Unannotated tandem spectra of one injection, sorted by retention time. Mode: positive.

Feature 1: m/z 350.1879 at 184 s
ms2 <- data.frame(mz = c(84.0395, 84.0767, 86.0921, 110.0676, 120.0754, 129.0992, 136.0739, 156.0737, 187.1426, 189.0854),
  intensity = c(185, 171, 393, 999, 151, 271, 140, 825, 482, 137))

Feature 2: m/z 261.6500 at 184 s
ms2 <- data.frame(mz = c(70.0601, 84.0755, 86.0918, 103.0499, 116.0671, 120.0773, 129.0999, 184.1066, 209.0878, 226.1189),
  intensity = c(82, 349, 152, 134, 240, 999, 601, 102, 107, 85))

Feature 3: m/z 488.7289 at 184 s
ms2 <- data.frame(mz = c(70.0596, 86.0912, 110.0673, 120.0774, 129.0983, 187.1072, 229.1521, 255.1430, 343.2107, 458.2362),
  intensity = c(188, 224, 136, 999, 266, 146, 341, 169, 153, 132))

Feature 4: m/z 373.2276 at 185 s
ms2 <- data.frame(mz = c(84.0758, 86.0916, 88.0342, 129.0988, 141.0986, 156.0998, 201.1220, 240.1334, 258.1444, 260.1968),
  intensity = c(600, 472, 101, 999, 81, 131, 585, 248, 101, 139))

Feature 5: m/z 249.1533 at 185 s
ms2 <- data.frame(mz = c(84.0404, 84.0761, 85.0352, 86.0925, 110.0195, 113.1059, 129.0992, 130.1024, 141.1001, 240.1333),
  intensity = c(85, 999, 120, 345, 117, 84, 678, 87, 85, 203))

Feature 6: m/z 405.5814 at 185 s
ms2 <- data.frame(mz = c(70.0595, 84.0762, 86.0917, 102.0503, 120.0773, 129.0992, 130.1025, 136.0737, 197.1652, 240.1330),
  intensity = c(148, 438, 212, 61, 111, 999, 76, 79, 103, 133))

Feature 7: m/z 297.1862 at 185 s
ms2 <- data.frame(mz = c(72.0754, 84.0765, 86.0913, 120.0788, 129.0989, 130.0834, 136.0723, 147.1095, 157.1321, 207.1107),
  intensity = c(147, 297, 284, 202, 276, 270, 999, 270, 142, 246))

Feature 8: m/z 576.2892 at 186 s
ms2 <- data.frame(mz = c(84.0755, 110.0675, 129.0993, 147.1100, 234.1447, 320.1725, 321.1763, 348.1670, 371.1564, 576.2883),
  intensity = c(147, 999, 185, 171, 169, 212, 214, 413, 179, 151))

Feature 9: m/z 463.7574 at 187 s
ms2 <- data.frame(mz = c(70.0595, 86.0909, 110.0672, 129.0990, 136.0728, 173.0893, 202.0815, 215.1378, 340.1626, 357.1888),
  intensity = c(506, 191, 156, 196, 158, 138, 146, 999, 296, 233))

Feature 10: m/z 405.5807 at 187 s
ms2 <- data.frame(mz = c(70.0595, 84.0387, 84.0759, 86.0920, 110.0645, 120.0768, 129.0993, 130.1028, 240.1340, 386.1785),
  intensity = c(163, 103, 294, 251, 110, 99, 999, 111, 190, 147))

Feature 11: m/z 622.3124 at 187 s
ms2 <- data.frame(mz = c(70.0604, 129.0996, 187.1041, 203.1011, 204.1038, 231.0973, 331.1320, 540.0032, 589.2514, 601.2999),
  intensity = c(136, 211, 97, 999, 105, 231, 140, 122, 89, 98))

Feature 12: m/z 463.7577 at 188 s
ms2 <- data.frame(mz = c(70.0603, 86.0921, 129.0986, 173.0909, 201.0878, 202.0795, 215.1379, 216.1400, 340.1616, 357.1888),
  intensity = c(340, 110, 98, 118, 145, 84, 999, 101, 160, 135))

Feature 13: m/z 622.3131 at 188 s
ms2 <- data.frame(mz = c(70.0591, 110.0676, 129.0987, 203.1014, 215.1374, 230.1131, 231.0968, 240.1371, 332.1471, 540.0060),
  intensity = c(233, 87, 120, 999, 75, 84, 239, 104, 84, 65))

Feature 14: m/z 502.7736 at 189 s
ms2 <- data.frame(mz = c(74.0551, 84.0401, 86.0918, 101.0666, 118.0832, 189.1225, 280.1644, 345.1890, 446.2367, 474.2319),
  intensity = c(407, 999, 760, 772, 699, 457, 685, 958, 748, 818))

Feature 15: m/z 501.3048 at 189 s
ms2 <- data.frame(mz = c(84.0396, 86.0916, 101.0668, 118.0824, 157.1314, 280.1655, 345.1871, 446.2369, 457.2057, 474.2320),
  intensity = c(659, 604, 709, 519, 428, 613, 682, 652, 414, 999))

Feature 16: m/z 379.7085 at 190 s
ms2 <- data.frame(mz = c(72.0750, 84.0752, 129.0986, 130.0837, 136.0726, 137.0766, 147.1101, 159.1104, 235.1452, 310.1749),
  intensity = c(147, 151, 337, 200, 999, 121, 250, 745, 349, 355))

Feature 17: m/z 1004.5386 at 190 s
ms2 <- data.frame(mz = c(138.0519, 204.0847, 269.1279, 292.1027, 366.1413, 457.2037, 528.2345, 905.4698, 960.5110, 1004.5368),
  intensity = c(47, 84, 40, 41, 46, 51, 36, 71, 40, 999))

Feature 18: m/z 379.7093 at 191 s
ms2 <- data.frame(mz = c(72.0762, 114.0879, 129.0999, 136.0729, 137.0755, 147.1106, 159.1102, 235.1441, 263.1387, 310.1757),
  intensity = c(166, 185, 174, 999, 151, 298, 585, 319, 196, 304))

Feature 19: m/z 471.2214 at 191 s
ms2 <- data.frame(mz = c(70.0597, 86.0927, 110.0676, 129.0999, 159.0744, 185.0563, 203.0643, 212.1035, 256.1295, 273.1575),
  intensity = c(459, 247, 223, 399, 235, 294, 312, 566, 999, 252))

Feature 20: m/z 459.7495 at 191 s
ms2 <- data.frame(mz = c(70.0603, 74.0550, 86.0916, 113.0678, 130.0832, 145.0937, 173.0897, 175.1064, 251.1137, 269.1244),
  intensity = c(287, 293, 702, 415, 999, 337, 320, 546, 307, 419))

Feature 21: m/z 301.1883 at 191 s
ms2 <- data.frame(mz = c(86.0915, 129.0988, 130.0836, 132.0993, 143.1161, 147.1104, 157.1314, 173.1276, 241.1317, 253.1665),
  intensity = c(999, 175, 158, 142, 265, 148, 193, 131, 146, 327))

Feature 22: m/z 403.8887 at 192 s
ms2 <- data.frame(mz = c(70.0593, 84.0763, 110.0675, 129.0985, 166.0598, 209.1381, 220.1080, 237.1341, 251.1499, 350.2209),
  intensity = c(332, 263, 529, 591, 455, 197, 345, 999, 220, 303))

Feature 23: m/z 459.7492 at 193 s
ms2 <- data.frame(mz = c(70.0597, 72.0753, 86.0918, 129.0999, 185.0555, 201.1223, 202.0800, 215.1384, 230.0766, 291.1457),
  intensity = c(553, 274, 914, 167, 170, 229, 290, 999, 237, 234))

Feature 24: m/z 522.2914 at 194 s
ms2 <- data.frame(mz = c(70.0595, 72.0745, 86.0920, 129.0997, 157.0957, 185.1632, 213.1586, 229.1516, 244.1296, 284.1256),
  intensity = c(434, 280, 929, 710, 305, 999, 592, 361, 333, 403))

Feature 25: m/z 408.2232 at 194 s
ms2 <- data.frame(mz = c(86.0912, 132.0992, 136.0718, 143.1148, 165.0526, 201.1224, 272.1345, 358.1857, 369.1522, 386.1789),
  intensity = c(485, 131, 148, 149, 153, 999, 185, 208, 118, 462))

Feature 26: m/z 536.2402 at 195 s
ms2 <- data.frame(mz = c(104.0479, 110.0668, 127.0821, 145.0956, 173.0920, 201.1247, 233.1111, 247.0723, 291.1469, 292.1461),
  intensity = c(280, 105, 153, 484, 455, 151, 181, 210, 999, 108))

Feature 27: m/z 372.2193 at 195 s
ms2 <- data.frame(mz = c(70.0604, 84.0407, 86.0922, 128.1028, 129.0632, 129.0991, 132.1002, 173.1268, 186.1244, 229.1539),
  intensity = c(231, 126, 486, 115, 129, 999, 125, 746, 180, 755))

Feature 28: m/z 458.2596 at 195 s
ms2 <- data.frame(mz = c(70.0600, 84.0396, 86.0915, 102.0523, 110.0689, 129.0995, 136.0721, 215.1389, 216.1405, 272.1584),
  intensity = c(375, 143, 486, 139, 151, 406, 174, 999, 150, 218))

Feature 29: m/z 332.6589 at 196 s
ms2 <- data.frame(mz = c(70.0608, 74.0556, 110.0673, 120.0774, 129.0988, 136.0732, 156.0743, 235.1195, 237.1229, 253.1307),
  intensity = c(150, 156, 553, 346, 280, 667, 999, 264, 250, 294))

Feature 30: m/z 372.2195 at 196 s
ms2 <- data.frame(mz = c(70.0595, 84.0405, 84.0761, 86.0928, 128.1033, 129.0991, 169.0971, 173.1260, 186.1217, 229.1539),
  intensity = c(163, 168, 368, 717, 109, 999, 117, 843, 344, 708))

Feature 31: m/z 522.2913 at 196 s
ms2 <- data.frame(mz = c(70.0612, 86.0926, 110.0668, 120.0772, 136.0722, 201.1220, 202.1258, 229.1158, 262.0686, 291.1456),
  intensity = c(136, 425, 235, 164, 191, 999, 135, 183, 164, 255))

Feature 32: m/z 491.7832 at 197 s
ms2 <- data.frame(mz = c(70.0597, 86.0917, 129.0997, 183.1473, 187.1424, 203.1003, 211.1431, 231.0971, 244.1656, 325.1872),
  intensity = c(431, 999, 316, 424, 327, 375, 373, 387, 997, 465))

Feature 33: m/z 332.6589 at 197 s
ms2 <- data.frame(mz = c(70.0595, 110.0677, 120.0772, 136.0728, 156.0747, 235.1178, 237.1227, 239.1138, 253.1279, 322.1507),
  intensity = c(323, 630, 243, 904, 999, 366, 278, 816, 319, 294))

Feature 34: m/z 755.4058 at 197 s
ms2 <- data.frame(mz = c(200.1027, 214.1174, 230.1129, 314.1447, 325.1501, 343.1963, 385.2200, 413.2166, 498.3068, 526.3015),
  intensity = c(251, 211, 999, 238, 207, 517, 465, 382, 263, 195))

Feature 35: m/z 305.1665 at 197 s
ms2 <- data.frame(mz = c(84.0758, 86.0921, 120.0761, 129.0991, 173.1267, 184.1063, 209.0902, 226.1169, 244.1283, 294.1831),
  intensity = c(462, 251, 111, 999, 330, 110, 206, 136, 94, 104))

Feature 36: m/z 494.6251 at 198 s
ms2 <- data.frame(mz = c(70.0594, 86.0915, 169.0954, 183.1474, 197.1277, 203.1025, 211.1434, 231.0984, 244.1651, 325.1882),
  intensity = c(315, 744, 347, 692, 348, 313, 382, 404, 999, 652))

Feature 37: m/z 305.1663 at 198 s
ms2 <- data.frame(mz = c(84.0759, 86.0918, 120.0774, 128.1033, 129.0993, 173.1268, 184.1050, 209.0919, 226.1176, 294.1810),
  intensity = c(523, 366, 120, 94, 999, 304, 83, 227, 135, 74))

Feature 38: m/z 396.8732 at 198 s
ms2 <- data.frame(mz = c(84.0755, 86.0916, 103.0506, 110.0673, 120.0772, 121.0801, 197.1035, 201.1241, 225.0978, 282.1215),
  intensity = c(94, 85, 106, 400, 999, 78, 77, 152, 111, 84))

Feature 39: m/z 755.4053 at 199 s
ms2 <- data.frame(mz = c(214.1165, 230.1125, 297.1561, 314.1458, 325.1516, 343.1997, 385.2162, 398.2412, 413.2140, 498.3035),
  intensity = c(252, 999, 222, 224, 228, 320, 267, 184, 338, 187))

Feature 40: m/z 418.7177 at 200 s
ms2 <- data.frame(mz = c(70.0600, 86.0919, 101.0664, 110.0677, 120.0790, 142.1197, 155.0424, 172.0679, 187.1424, 188.1459),
  intensity = c(129, 585, 185, 215, 210, 158, 131, 155, 999, 133))

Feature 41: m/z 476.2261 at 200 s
ms2 <- data.frame(mz = c(84.0758, 86.0919, 102.0503, 129.0994, 147.1105, 156.0996, 159.0738, 187.0700, 201.1223, 294.1795),
  intensity = c(152, 321, 137, 140, 146, 142, 144, 215, 999, 165))

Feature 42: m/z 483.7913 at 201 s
ms2 <- data.frame(mz = c(84.0758, 86.0919, 129.0992, 141.1006, 169.0962, 175.1165, 271.1750, 439.2671, 456.2934, 457.2972),
  intensity = c(235, 557, 814, 182, 337, 357, 181, 185, 999, 230))

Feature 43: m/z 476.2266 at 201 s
ms2 <- data.frame(mz = c(84.0756, 86.0921, 102.0512, 120.0770, 129.0990, 156.1001, 183.1121, 187.0696, 201.1222, 294.1821),
  intensity = c(201, 434, 191, 160, 309, 144, 158, 187, 999, 176))

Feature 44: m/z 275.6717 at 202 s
ms2 <- data.frame(mz = c(70.0596, 86.0924, 110.0677, 162.1006, 166.0594, 181.1049, 207.1232, 209.1014, 235.1187, 236.1230),
  intensity = c(83, 389, 999, 207, 371, 130, 203, 253, 537, 179))

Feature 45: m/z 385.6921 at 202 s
ms2 <- data.frame(mz = c(86.0909, 120.0777, 129.0993, 130.0833, 136.0732, 147.1112, 173.1260, 235.1423, 249.1621, 251.1018),
  intensity = c(438, 177, 289, 320, 999, 273, 341, 167, 135, 161))

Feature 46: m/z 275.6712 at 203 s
ms2 <- data.frame(mz = c(86.0914, 110.0678, 120.0780, 138.0618, 162.1006, 166.0569, 181.1060, 207.1236, 209.1028, 235.1186),
  intensity = c(313, 999, 161, 83, 166, 153, 157, 121, 140, 455))

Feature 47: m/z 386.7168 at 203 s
ms2 <- data.frame(mz = c(84.0763, 86.0923, 110.0667, 129.0995, 130.0837, 136.0728, 147.1084, 173.1261, 235.1431, 310.1760),
  intensity = c(194, 477, 124, 238, 207, 999, 185, 569, 239, 217))

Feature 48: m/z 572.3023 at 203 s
ms2 <- data.frame(mz = c(70.0598, 84.0773, 129.0991, 185.0905, 203.1013, 216.1345, 230.1105, 231.0957, 240.1344, 313.1894),
  intensity = c(468, 288, 999, 339, 791, 481, 329, 513, 326, 436))

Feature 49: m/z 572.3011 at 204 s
ms2 <- data.frame(mz = c(70.0599, 84.0759, 129.0993, 185.0912, 203.1012, 216.1345, 231.0973, 240.1326, 313.1868, 442.2289),
  intensity = c(473, 436, 999, 377, 958, 440, 636, 321, 323, 398))

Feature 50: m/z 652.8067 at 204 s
ms2 <- data.frame(mz = c(84.0760, 86.0924, 129.0984, 213.0882, 226.1190, 244.1287, 258.1465, 276.1531, 415.1627, 544.2023),
  intensity = c(196, 203, 999, 197, 420, 227, 236, 183, 163, 267))

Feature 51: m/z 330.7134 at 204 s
ms2 <- data.frame(mz = c(70.0591, 84.0760, 86.0926, 112.0835, 120.0778, 129.0996, 157.1061, 174.1353, 268.1759, 285.2027),
  intensity = c(807, 402, 400, 548, 401, 669, 519, 498, 621, 999))

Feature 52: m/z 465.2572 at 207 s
ms2 <- data.frame(mz = c(70.0590, 86.0916, 102.0518, 120.0771, 129.0994, 186.1230, 214.1172, 215.1376, 243.1317, 361.1846),
  intensity = c(212, 999, 244, 183, 308, 592, 187, 589, 350, 208))

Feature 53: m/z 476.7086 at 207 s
ms2 <- data.frame(mz = c(84.0754, 86.0918, 129.0989, 130.0621, 132.0766, 159.0893, 170.0580, 183.1096, 201.1225, 229.1164),
  intensity = c(402, 374, 308, 240, 228, 754, 612, 243, 999, 409))

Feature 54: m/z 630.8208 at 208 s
ms2 <- data.frame(mz = c(70.0598, 86.0922, 102.0505, 115.0832, 136.0725, 215.1377, 216.0976, 216.1425, 244.0922, 357.1852),
  intensity = c(165, 87, 83, 100, 160, 999, 99, 99, 139, 77))

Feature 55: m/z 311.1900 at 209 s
ms2 <- data.frame(mz = c(70.0603, 86.0920, 110.0671, 157.1315, 162.0996, 166.0585, 181.1074, 207.1227, 209.1026, 235.1180),
  intensity = c(102, 682, 999, 305, 200, 320, 190, 231, 254, 554))

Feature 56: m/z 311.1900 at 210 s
ms2 <- data.frame(mz = c(70.0603, 86.0919, 110.0676, 157.1315, 162.1003, 166.0586, 181.1067, 207.1240, 209.1022, 235.1188),
  intensity = c(110, 570, 999, 250, 154, 287, 222, 225, 203, 546))

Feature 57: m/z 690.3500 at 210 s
ms2 <- data.frame(mz = c(157.0940, 157.1328, 185.0911, 185.1266, 251.1053, 268.1279, 286.1407, 435.1911, 436.1923, 506.2291),
  intensity = c(192, 221, 282, 433, 368, 291, 174, 999, 218, 175))

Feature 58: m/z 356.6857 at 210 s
ms2 <- data.frame(mz = c(84.0772, 86.0923, 110.0675, 129.1003, 157.0598, 173.1266, 175.0706, 209.0994, 251.1494, 269.1616),
  intensity = c(155, 326, 999, 209, 267, 125, 165, 163, 161, 187))

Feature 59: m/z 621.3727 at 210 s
ms2 <- data.frame(mz = c(86.0918, 110.0660, 129.0984, 166.0572, 207.1225, 235.1182, 306.1568, 340.1983, 437.2513, 540.0055),
  intensity = c(320, 330, 416, 350, 377, 999, 193, 235, 616, 251))

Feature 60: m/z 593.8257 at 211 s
ms2 <- data.frame(mz = c(72.0765, 84.0403, 84.0758, 86.0922, 101.0663, 118.0827, 120.0768, 129.0991, 183.1107, 229.1183),
  intensity = c(357, 454, 872, 413, 426, 418, 375, 823, 487, 999))

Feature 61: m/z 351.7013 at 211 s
ms2 <- data.frame(mz = c(84.0766, 86.0912, 110.0670, 129.0982, 130.0599, 132.0787, 159.0890, 170.0579, 186.1215, 267.1834),
  intensity = c(175, 140, 182, 356, 145, 393, 496, 999, 106, 104))

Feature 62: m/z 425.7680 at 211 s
ms2 <- data.frame(mz = c(86.0916, 110.0675, 157.1296, 175.1187, 178.1323, 197.1269, 214.1533, 223.1544, 242.1488, 251.1507),
  intensity = c(161, 999, 103, 127, 134, 82, 83, 228, 240, 94))

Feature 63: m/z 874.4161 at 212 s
ms2 <- data.frame(mz = c(86.0914, 213.0863, 284.1255, 286.1384, 355.1621, 383.1939, 401.2041, 402.2064, 456.2092, 502.2541),
  intensity = c(104, 213, 222, 98, 101, 70, 999, 204, 133, 124))

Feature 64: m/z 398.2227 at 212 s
ms2 <- data.frame(mz = c(86.0919, 110.0677, 167.0911, 178.1326, 223.1526, 224.1138, 225.0972, 234.0983, 252.1062, 337.1976),
  intensity = c(884, 999, 149, 145, 135, 174, 138, 115, 316, 240))

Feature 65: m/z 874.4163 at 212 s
ms2 <- data.frame(mz = c(86.0918, 213.0858, 284.1245, 286.1392, 355.1618, 383.1924, 401.2044, 402.2076, 456.2087, 502.2509),
  intensity = c(158, 303, 290, 105, 130, 82, 999, 171, 117, 111))

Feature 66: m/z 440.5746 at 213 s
ms2 <- data.frame(mz = c(70.0604, 72.0753, 86.0926, 102.0504, 115.0853, 120.0766, 129.0982, 187.1077, 215.1410, 229.1530),
  intensity = c(338, 183, 512, 206, 225, 999, 252, 334, 197, 779))

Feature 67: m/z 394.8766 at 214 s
ms2 <- data.frame(mz = c(84.0761, 86.0916, 110.0674, 115.0470, 120.0768, 129.0988, 130.0835, 157.0587, 209.1023, 223.1553),
  intensity = c(322, 572, 999, 160, 165, 195, 212, 244, 308, 164))

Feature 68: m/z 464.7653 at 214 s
ms2 <- data.frame(mz = c(84.0399, 86.0920, 132.0992, 143.1149, 189.1219, 253.1661, 313.2334, 368.1954, 385.2207, 454.2384),
  intensity = c(333, 999, 380, 420, 320, 321, 157, 201, 368, 233))

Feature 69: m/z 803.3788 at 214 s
ms2 <- data.frame(mz = c(217.0813, 224.1030, 242.1130, 245.0767, 311.1354, 371.1198, 415.2563, 424.2215, 555.2065, 668.2897),
  intensity = c(378, 463, 522, 412, 619, 407, 999, 398, 665, 637))

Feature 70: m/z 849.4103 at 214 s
ms2 <- data.frame(mz = c(110.0675, 213.0860, 314.1350, 320.1712, 348.1684, 349.1716, 502.2522, 503.2574, 560.2454, 849.4105),
  intensity = c(319, 174, 135, 220, 675, 166, 621, 168, 208, 999))

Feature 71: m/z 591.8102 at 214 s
ms2 <- data.frame(mz = c(84.0765, 86.0914, 110.0675, 129.0986, 147.1104, 157.0584, 200.1386, 203.0663, 209.1018, 260.0883),
  intensity = c(259, 507, 999, 242, 333, 273, 235, 576, 370, 489))

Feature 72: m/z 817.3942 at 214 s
ms2 <- data.frame(mz = c(201.1227, 213.0867, 229.1172, 284.1253, 298.1405, 383.1923, 399.1895, 401.2043, 402.2086, 502.2484),
  intensity = c(247, 304, 186, 333, 221, 100, 135, 999, 169, 102))

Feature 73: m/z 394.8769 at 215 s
ms2 <- data.frame(mz = c(70.0594, 84.0763, 86.0911, 110.0674, 120.0761, 129.0998, 147.1107, 157.0576, 209.0995, 223.1557),
  intensity = c(279, 330, 901, 999, 351, 211, 234, 196, 220, 223))

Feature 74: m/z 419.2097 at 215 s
ms2 <- data.frame(mz = c(84.0753, 86.0921, 120.0775, 124.0831, 129.1001, 136.0722, 166.0855, 172.0681, 187.1415, 215.1381),
  intensity = c(298, 472, 999, 325, 493, 575, 402, 280, 947, 325))

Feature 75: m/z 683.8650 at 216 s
ms2 <- data.frame(mz = c(86.0888, 129.0994, 216.1337, 313.1896, 442.2307, 466.1906, 483.2224, 674.3746, 675.3762, 683.8674),
  intensity = c(159, 999, 197, 287, 306, 244, 355, 387, 156, 207))

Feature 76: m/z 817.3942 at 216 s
ms2 <- data.frame(mz = c(129.0978, 201.1227, 213.0867, 284.1245, 298.1398, 383.1912, 401.2036, 402.2045, 813.3971, 814.3811),
  intensity = c(132, 447, 364, 424, 272, 147, 999, 141, 145, 140))

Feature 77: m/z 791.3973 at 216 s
ms2 <- data.frame(mz = c(173.0896, 185.0905, 233.0947, 251.1051, 268.1289, 286.1770, 357.2134, 435.1921, 436.1942, 506.2292),
  intensity = c(378, 164, 136, 229, 131, 561, 146, 999, 228, 208))

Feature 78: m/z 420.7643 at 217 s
ms2 <- data.frame(mz = c(70.0601, 86.0914, 129.0991, 147.1107, 155.0803, 199.1801, 218.1482, 256.1311, 284.1241, 300.1570),
  intensity = c(208, 999, 362, 180, 542, 414, 239, 181, 830, 194))

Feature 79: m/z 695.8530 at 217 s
ms2 <- data.frame(mz = c(70.0600, 86.0922, 110.0677, 215.1390, 216.0972, 244.0937, 356.1460, 357.1748, 465.2086, 493.2072),
  intensity = c(304, 294, 453, 709, 632, 999, 233, 256, 270, 418))

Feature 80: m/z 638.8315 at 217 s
ms2 <- data.frame(mz = c(84.0393, 101.0666, 110.0679, 136.0729, 145.0937, 173.0899, 201.1216, 215.1369, 229.1189, 419.1638),
  intensity = c(159, 402, 218, 151, 165, 250, 999, 255, 285, 166))

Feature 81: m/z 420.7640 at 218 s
ms2 <- data.frame(mz = c(70.0597, 84.0757, 86.0915, 129.0991, 143.1153, 147.1102, 155.0788, 199.1796, 218.1488, 284.1250),
  intensity = c(301, 215, 999, 341, 298, 214, 581, 248, 207, 849))

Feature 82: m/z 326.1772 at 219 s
ms2 <- data.frame(mz = c(70.0596, 74.0551, 86.0913, 112.0830, 175.1168, 201.1218, 253.1659, 288.2035, 305.1592, 322.1879),
  intensity = c(299, 463, 736, 272, 421, 999, 315, 825, 495, 266))

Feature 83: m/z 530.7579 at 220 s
ms2 <- data.frame(mz = c(86.0918, 110.0676, 120.0772, 183.1110, 195.0856, 225.1003, 229.1176, 235.1073, 263.1027, 282.1223),
  intensity = c(97, 398, 999, 101, 143, 115, 103, 134, 109, 116))

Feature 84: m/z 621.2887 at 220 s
ms2 <- data.frame(mz = c(129.0985, 136.0727, 217.0818, 226.1549, 237.1226, 245.0763, 286.1383, 328.1154, 346.1246, 355.1977),
  intensity = c(425, 427, 999, 619, 462, 814, 344, 559, 387, 494))

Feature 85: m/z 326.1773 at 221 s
ms2 <- data.frame(mz = c(70.0599, 74.0550, 86.0919, 112.0826, 120.0775, 171.0754, 201.1220, 253.1657, 288.2036, 305.1627),
  intensity = c(302, 492, 606, 324, 389, 285, 999, 358, 670, 332))

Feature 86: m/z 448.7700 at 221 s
ms2 <- data.frame(mz = c(86.0918, 112.0818, 115.0832, 209.0918, 268.1403, 327.7081, 381.2261, 392.2279, 392.7284, 448.7720),
  intensity = c(647, 326, 354, 245, 563, 452, 244, 960, 492, 999))

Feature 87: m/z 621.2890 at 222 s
ms2 <- data.frame(mz = c(84.0382, 86.0921, 110.0667, 129.0983, 136.0751, 201.1230, 215.1383, 217.0800, 243.1349, 540.0048),
  intensity = c(452, 999, 488, 979, 583, 940, 681, 773, 449, 616))

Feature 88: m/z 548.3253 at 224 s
ms2 <- data.frame(mz = c(86.0920, 136.0729, 145.0944, 173.0903, 183.1474, 199.1797, 231.0959, 244.1653, 302.1342, 325.1873),
  intensity = c(999, 298, 530, 887, 233, 362, 247, 537, 577, 316))

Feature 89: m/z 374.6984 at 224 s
ms2 <- data.frame(mz = c(70.0597, 84.0399, 84.0757, 88.0346, 102.0512, 120.0779, 129.0995, 181.0587, 217.0816, 229.1544),
  intensity = c(363, 243, 251, 204, 194, 417, 866, 207, 372, 999))

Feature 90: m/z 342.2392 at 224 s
ms2 <- data.frame(mz = c(70.0602, 84.0402, 86.0909, 98.0553, 116.0661, 120.0775, 183.1501, 197.1261, 229.1534, 230.1590),
  intensity = c(414, 115, 348, 68, 360, 86, 56, 308, 999, 131))

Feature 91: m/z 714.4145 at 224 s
ms2 <- data.frame(mz = c(129.0989, 171.1122, 186.0857, 228.1343, 257.1216, 299.1747, 299.2074, 327.2021, 396.1956, 714.4165),
  intensity = c(218, 345, 335, 999, 162, 362, 500, 310, 213, 199))

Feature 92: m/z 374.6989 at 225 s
ms2 <- data.frame(mz = c(70.0605, 84.0756, 86.0914, 88.0350, 102.0495, 120.0768, 129.0993, 181.0584, 217.0822, 229.1544),
  intensity = c(400, 286, 183, 195, 203, 541, 999, 217, 245, 754))

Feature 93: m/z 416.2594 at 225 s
ms2 <- data.frame(mz = c(86.0915, 110.0673, 129.0988, 156.0745, 225.1713, 242.1977, 270.1931, 284.1252, 355.2828, 383.2764),
  intensity = c(621, 435, 552, 999, 388, 380, 562, 336, 690, 667))

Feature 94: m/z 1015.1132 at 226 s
ms2 <- data.frame(mz = c(126.0534, 144.0644, 167.0317, 186.0761, 197.0437, 204.0864, 215.1386, 226.1534, 274.0919, 292.1043),
  intensity = c(200, 157, 173, 178, 196, 287, 363, 336, 999, 280))

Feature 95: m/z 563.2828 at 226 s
ms2 <- data.frame(mz = c(86.0919, 102.0509, 116.0673, 129.0999, 161.0896, 171.0751, 189.0860, 215.1374, 300.1190, 318.1298),
  intensity = c(243, 445, 211, 192, 289, 999, 265, 323, 635, 214))

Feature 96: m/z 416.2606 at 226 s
ms2 <- data.frame(mz = c(70.0598, 86.0917, 110.0676, 129.0992, 156.0744, 225.1703, 242.1976, 270.1928, 355.2817, 383.2776),
  intensity = c(409, 743, 643, 656, 999, 450, 444, 544, 866, 505))

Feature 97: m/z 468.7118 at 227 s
ms2 <- data.frame(mz = c(84.0768, 86.0917, 129.0995, 130.0625, 132.0772, 159.0891, 160.0923, 170.0585, 240.1345, 260.1963),
  intensity = c(270, 131, 552, 257, 409, 999, 143, 697, 181, 139))

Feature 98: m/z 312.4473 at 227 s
ms2 <- data.frame(mz = c(70.0600, 86.0917, 110.0675, 120.0772, 129.0989, 156.0751, 157.1069, 225.1697, 242.1977, 270.1927),
  intensity = c(612, 793, 999, 416, 602, 736, 544, 383, 800, 550))

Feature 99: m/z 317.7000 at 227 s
ms2 <- data.frame(mz = c(84.0758, 86.0923, 103.0518, 120.0772, 121.0803, 129.0987, 166.0848, 183.1458, 200.1772, 210.1583),
  intensity = c(331, 83, 103, 999, 88, 245, 154, 104, 69, 73))

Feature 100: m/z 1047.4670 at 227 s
ms2 <- data.frame(mz = c(129.0994, 244.1269, 344.1296, 415.1661, 544.2073, 585.2563, 675.3052, 716.2925, 916.3732, 1047.4655),
  intensity = c(242, 103, 161, 147, 150, 156, 285, 120, 110, 999))

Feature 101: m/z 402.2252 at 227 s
ms2 <- data.frame(mz = c(70.0608, 86.0916, 113.0672, 120.0770, 173.1262, 185.1005, 203.1003, 237.1331, 254.1599, 259.1582),
  intensity = c(141, 383, 153, 260, 999, 323, 237, 246, 499, 143))

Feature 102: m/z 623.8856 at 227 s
ms2 <- data.frame(mz = c(86.0915, 110.0672, 136.0743, 156.0741, 159.0885, 201.1205, 247.0741, 346.1435, 540.0072, 622.0291),
  intensity = c(251, 355, 161, 362, 197, 154, 364, 137, 176, 999))

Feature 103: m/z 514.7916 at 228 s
ms2 <- data.frame(mz = c(86.0917, 102.0505, 186.1214, 201.1231, 214.1173, 215.1375, 243.1327, 244.0926, 357.1792, 368.1929),
  intensity = c(999, 262, 425, 246, 314, 785, 452, 308, 170, 208))

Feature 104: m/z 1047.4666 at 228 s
ms2 <- data.frame(mz = c(84.0767, 129.0985, 344.1294, 544.2076, 585.2562, 675.3045, 716.2932, 787.3249, 916.3717, 1047.4626),
  intensity = c(123, 250, 165, 115, 172, 249, 124, 145, 130, 999))

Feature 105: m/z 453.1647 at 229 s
ms2 <- data.frame(mz = c(86.0910, 104.0499, 110.0671, 113.0674, 120.0774, 121.0818, 129.1000, 161.0715, 199.0710, 233.1627),
  intensity = c(395, 157, 141, 224, 999, 150, 161, 123, 117, 180))

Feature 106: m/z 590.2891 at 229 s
ms2 <- data.frame(mz = c(86.0919, 102.0510, 136.0725, 165.0523, 182.0790, 239.1105, 322.1491, 340.1632, 421.2202, 439.2321),
  intensity = c(170, 136, 999, 221, 401, 542, 289, 314, 140, 183))

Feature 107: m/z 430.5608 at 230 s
ms2 <- data.frame(mz = c(84.0398, 86.0921, 110.0675, 120.0772, 141.0990, 169.0954, 178.1321, 223.1547, 227.1133, 251.1494),
  intensity = c(109, 168, 999, 659, 148, 253, 203, 509, 398, 283))

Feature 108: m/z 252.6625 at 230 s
ms2 <- data.frame(mz = c(84.0760, 92.0451, 93.0546, 99.0517, 108.0402, 120.0785, 129.0999, 156.0094, 157.0114, 160.0849),
  intensity = c(166, 174, 84, 121, 491, 222, 89, 999, 74, 163))

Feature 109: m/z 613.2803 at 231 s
ms2 <- data.frame(mz = c(86.0906, 102.0500, 136.0728, 137.0757, 159.0754, 187.0708, 201.0840, 213.1600, 221.0902, 329.1431),
  intensity = c(154, 165, 999, 156, 194, 128, 136, 142, 150, 156))

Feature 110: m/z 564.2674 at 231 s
ms2 <- data.frame(mz = c(129.0993, 136.0731, 217.0816, 226.1538, 237.1223, 245.0766, 328.1115, 346.1266, 423.2252, 520.2744),
  intensity = c(835, 517, 999, 683, 516, 743, 435, 304, 362, 437))

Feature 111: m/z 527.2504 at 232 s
ms2 <- data.frame(mz = c(70.0599, 86.0916, 110.0685, 120.0777, 129.0979, 136.0723, 201.1211, 237.1265, 276.0414, 277.0435),
  intensity = c(52, 134, 88, 101, 58, 65, 50, 50, 999, 135))

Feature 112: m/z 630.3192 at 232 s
ms2 <- data.frame(mz = c(70.0593, 84.0759, 86.0926, 129.0996, 136.0733, 187.1079, 226.1194, 240.1346, 281.1490, 315.1648),
  intensity = c(150, 105, 226, 374, 999, 110, 186, 150, 142, 138))

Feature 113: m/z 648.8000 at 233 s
ms2 <- data.frame(mz = c(86.0920, 101.0667, 102.0511, 129.0617, 136.0731, 187.0687, 221.0914, 247.1062, 258.1087, 619.3257),
  intensity = c(190, 164, 488, 353, 999, 169, 202, 219, 669, 331))

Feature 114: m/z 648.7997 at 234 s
ms2 <- data.frame(mz = c(84.0405, 86.0927, 102.0507, 129.0629, 136.0731, 137.0761, 173.1290, 187.0722, 201.0869, 258.1092),
  intensity = c(277, 293, 501, 413, 999, 230, 245, 271, 218, 544))

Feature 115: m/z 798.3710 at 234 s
ms2 <- data.frame(mz = c(104.0488, 145.0945, 173.0892, 247.0759, 318.1150, 346.1440, 369.1798, 419.1608, 490.2383, 518.2261),
  intensity = c(185, 224, 413, 268, 210, 197, 177, 999, 190, 308))

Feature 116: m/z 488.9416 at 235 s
ms2 <- data.frame(mz = c(70.0595, 84.0762, 86.0918, 110.0672, 129.0992, 130.0838, 136.0728, 145.0569, 265.1205, 293.1132),
  intensity = c(145, 125, 999, 132, 168, 113, 829, 110, 187, 111))

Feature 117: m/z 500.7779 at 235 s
ms2 <- data.frame(mz = c(70.0595, 86.0912, 129.0999, 159.0903, 160.0916, 167.0781, 173.1269, 215.1373, 254.1145, 298.1562),
  intensity = c(269, 359, 286, 999, 154, 184, 821, 923, 139, 167))

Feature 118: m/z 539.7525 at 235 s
ms2 <- data.frame(mz = c(70.0597, 84.0395, 86.0915, 110.0690, 120.0778, 136.0731, 188.0688, 226.1189, 235.1176, 345.1669),
  intensity = c(479, 449, 747, 464, 346, 557, 999, 399, 722, 570))

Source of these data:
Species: Homo sapiens
Instrument: maXis
Material: sputum
Extract: ethyl acetate and methanol
Method: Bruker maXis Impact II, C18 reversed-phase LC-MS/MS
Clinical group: cystic fibrosis
Study: Longitudinal CF Sputum Samples
Keywords: Cystic Fibrosis
Accession: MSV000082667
